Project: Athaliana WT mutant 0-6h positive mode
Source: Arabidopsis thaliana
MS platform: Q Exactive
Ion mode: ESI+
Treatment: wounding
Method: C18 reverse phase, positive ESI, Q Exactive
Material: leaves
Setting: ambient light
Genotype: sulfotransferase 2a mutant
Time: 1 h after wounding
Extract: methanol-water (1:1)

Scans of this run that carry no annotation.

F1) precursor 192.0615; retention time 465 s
56.9655|7
60.9583|3
64.9280|3
68.9828|22
82.0144|13
86.9932|30
100.0248|47
105.0036|36
105.0704|3
110.0090|7
118.0352|14
123.0141|6
123.9645|7
125.0182|3
128.0194|100
129.0336|4
130.0290|3
146.0298|20
147.0440|6
151.0353|7
169.0346|5
174.0548|10

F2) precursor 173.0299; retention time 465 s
60.9871|7
78.9976|9
80.9933|7
97.0080|14
99.0037|50
104.0090|5
122.0195|100
132.0037|17
145.0352|3
150.0143|78
173.0301|6

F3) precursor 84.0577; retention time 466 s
56.0502|22
67.0296|1
84.0562|100

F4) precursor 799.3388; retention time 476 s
148.0756|5
199.0866|14
212.0943|3
213.1022|4
225.1022|6
227.0814|5
227.1177|4
255.1126|18
269.1282|5
315.1336|100

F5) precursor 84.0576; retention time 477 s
56.0502|24
67.0298|1
67.0316|1
77.0108|1
84.0562|100

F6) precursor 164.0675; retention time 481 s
62.9906|3
77.0061|3
82.0143|12
91.0548|4
100.0248|100
105.0372|13
118.0351|48
119.0857|3
123.0405|9
136.0454|6
136.0757|4
141.0508|10
164.0707|5

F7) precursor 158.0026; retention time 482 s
56.9655|3
60.9872|4
67.0549|4
70.0657|4
78.9976|23
95.0861|4
97.0081|100
106.9923|25
112.0760|4
120.0238|4
125.0027|76
130.0652|6
148.0187|4

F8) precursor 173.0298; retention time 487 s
60.9871|6
78.9976|9
80.9932|4
97.0080|15
99.0037|50
104.0090|5
122.0194|100
132.0036|17
145.0351|6
150.0142|82
173.0300|7

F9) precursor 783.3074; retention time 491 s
65.0392|4
67.0549|6
134.0600|5
138.0550|17
152.0705|7
166.0499|6
182.0838|4
183.0916|10
185.1073|7
197.0708|6
197.1075|6
198.0789|38
199.0866|14
210.0787|4
211.0865|38
212.0943|13
213.1022|22
224.0944|4
225.1021|21
226.0736|7
227.0816|9
227.1180|11
239.0814|34
240.0893|32
241.0971|47
245.1282|5
253.0971|18
254.0808|6
255.1126|7
273.1232|54
281.0920|19
299.1025|100
300.1103|69
317.1130|85
539.2283|5
585.2339|5

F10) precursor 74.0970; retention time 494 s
53.0029|1
56.0502|11
57.0341|6
57.0706|20
74.0971|100

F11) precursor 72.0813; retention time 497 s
55.0549|37
57.0580|12
72.0814|100

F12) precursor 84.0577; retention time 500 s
56.0501|21
84.0562|100

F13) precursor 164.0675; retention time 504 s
62.9906|23
71.9909|17
76.0221|4
77.0062|27
82.0143|7
100.0247|23
105.0373|100
118.0352|9

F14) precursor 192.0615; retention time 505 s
55.0549|11
56.9655|6
68.9527|3
68.9827|17
82.0143|7
83.0861|4
86.9932|29
98.9758|17
100.0248|38
105.0037|40
110.0089|12
116.9863|9
118.0352|8
119.0073|4
123.0139|4
123.9644|6
128.0194|100
134.9964|3
146.0298|16
146.0602|5
151.0351|8
158.9965|10
160.0567|4
169.0347|5
177.0071|5

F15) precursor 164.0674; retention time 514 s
62.9906|4
77.0061|5
82.0143|14
100.0248|100
105.0372|18
118.0352|46
123.0405|11
136.0455|7
141.0509|10

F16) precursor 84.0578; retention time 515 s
56.0502|24
59.0758|1
62.0498|1
65.9781|1
71.0173|1
78.0340|1
78.8951|1
78.9162|1
84.0562|100

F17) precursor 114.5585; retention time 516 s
62.0245|27
69.0705|5
71.0297|100
72.0813|4
79.0547|6
80.0348|3
100.0247|8

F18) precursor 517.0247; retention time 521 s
50.9041|4
56.9655|45
59.9352|4
70.0452|4
83.0796|4
84.9604|9
90.0094|4
97.0288|4
97.9378|7
98.9757|62
102.0641|4
103.0547|4
110.9759|5
116.9861|28
117.0575|22
128.0499|5
128.9864|10
130.0652|100
137.0600|5
145.0522|27
146.0603|5
152.9861|4
158.9965|10
160.0757|73
172.9427|6
179.0828|4
190.9534|8
219.0174|7
231.0446|6
236.0039|5
237.0285|15
293.0272|5
308.3152|4
332.9625|4
334.0021|4
342.9726|5

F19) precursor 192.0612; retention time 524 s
68.9527|3
68.9827|19
69.0705|12
82.0143|13
86.9932|31
100.0247|41
105.0037|30
106.0735|3
110.0091|11
118.0351|12
123.0142|3
123.9645|8
128.0194|100
128.0530|7
134.1045|5
140.0299|6
146.0298|14
151.0354|10
169.0346|5

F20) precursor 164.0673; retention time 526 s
77.0061|4
82.0143|15
91.0546|4
100.0248|100
105.0372|14
118.0351|48
121.0286|5
123.0405|9
136.0455|8
136.0757|5
141.0509|10
149.0235|8
164.0708|6

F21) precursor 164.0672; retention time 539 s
82.0143|18
100.0248|100
105.0371|8
118.0351|43
123.0405|12
136.0455|6
141.0508|10

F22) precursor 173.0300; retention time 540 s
60.9871|8
78.9976|10
80.9932|9
97.0080|11
99.0037|46
104.0089|6
122.0194|100
132.0037|19
145.0352|5
150.0142|91
173.0301|7

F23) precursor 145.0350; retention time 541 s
60.9871|15
62.9297|26
75.0266|4
78.9976|18
93.0370|8
97.0080|27
104.0090|3
117.0702|3
121.9663|27
122.0194|100
145.0352|7

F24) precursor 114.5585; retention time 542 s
55.0550|5
62.0245|27
69.0703|3
71.0297|100
71.9909|11
72.9942|6
79.0548|4
100.0248|7

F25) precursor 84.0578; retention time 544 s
56.0502|25
67.0297|3
75.0237|1
84.0562|100

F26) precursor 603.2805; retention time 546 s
225.1020|6
237.1021|11
238.1100|13
239.1178|20
251.1176|6
252.1257|14
253.0971|21
253.1334|20
265.0966|3
267.1126|21
280.1208|5
281.1284|31
295.1439|5
326.1259|10
340.1413|4
341.1494|100
430.1766|4
431.1838|9
480.2125|4

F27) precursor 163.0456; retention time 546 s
55.0549|4
57.0706|8
60.9871|3
89.0602|5
91.0547|3
93.0703|3
97.0080|4
122.0193|7
138.0342|9
140.0298|100
163.0458|41

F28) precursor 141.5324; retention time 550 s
53.0393|3
55.0549|100
58.9985|5
77.0090|7
78.9676|31
82.0144|6
100.0248|23
102.9702|5
112.0416|4
117.9811|4
118.0352|8
120.9807|20
130.0249|6
135.9913|15
138.9911|12

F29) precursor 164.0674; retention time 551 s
82.0143|14
100.0248|100
105.0372|7
118.0352|45
123.0405|9
136.0456|7
141.0509|11

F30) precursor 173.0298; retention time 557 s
60.9871|7
78.9976|8
80.9932|8
97.0080|12
99.0036|45
104.0089|5
122.0194|100
132.0036|19
145.0351|5
150.0142|80
173.0300|7

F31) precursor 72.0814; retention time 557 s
55.0549|33
57.0580|13
72.0814|100

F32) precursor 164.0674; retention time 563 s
82.0143|12
91.0547|4
95.0496|4
100.0247|100
105.0372|4
118.0351|45
123.0404|13
136.0454|7
136.0757|27
141.0508|11
164.0706|8

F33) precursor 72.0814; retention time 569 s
55.0549|39
57.0580|13
72.0814|100

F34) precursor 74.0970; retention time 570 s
50.9452|1
56.0501|9
57.0342|5
57.0705|21
74.0970|100

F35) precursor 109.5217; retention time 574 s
67.0549|3
72.9377|14
74.9982|7
77.9993|48
87.0046|100
90.9481|8

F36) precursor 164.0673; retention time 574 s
82.0144|12
100.0248|100
105.0372|4
118.0352|44
123.0405|15
136.0456|6
141.0509|10

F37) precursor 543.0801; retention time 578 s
56.9654|33
98.9758|100
116.9861|43
134.9965|10
140.0019|4
158.9964|9
177.0070|6
228.0726|3
270.0831|4
286.0780|24
304.0887|29
314.9514|4
327.1048|4
332.9617|23
355.9778|4

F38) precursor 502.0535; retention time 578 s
56.9655|33
98.9758|100
116.9861|47
134.9965|13
140.0019|6
158.9964|12
177.0069|6
192.9840|3
228.0728|3
253.0052|3
286.0782|22
304.0887|24
314.9517|3
327.1050|5
332.9618|21

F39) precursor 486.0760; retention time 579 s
55.0549|6
61.0113|10
77.0090|6
101.0088|47
113.0086|9
115.0243|6
116.9857|32
119.0191|69
131.0190|20
134.9962|30
137.0295|6
142.0349|8
143.0189|57
145.0345|10
155.0191|10
158.9960|52
161.0295|31
177.0067|16
180.0868|6
182.1026|16
185.0422|8
202.1287|11
203.0397|12
212.0954|8
219.0173|10
221.0505|22
230.1059|14
246.1007|8
262.0779|17
270.1007|100
288.1111|33
304.0883|6
311.1269|6
316.9846|18
406.1183|6
406.1341|8

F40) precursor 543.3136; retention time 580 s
56.9655|33
98.9758|100
116.9862|39
134.9966|8
140.0019|4
158.9965|8
177.0071|5
228.0728|3
270.0834|3
286.0782|20
304.0889|24
314.9511|3
327.1048|4
332.9619|20
543.3139|58
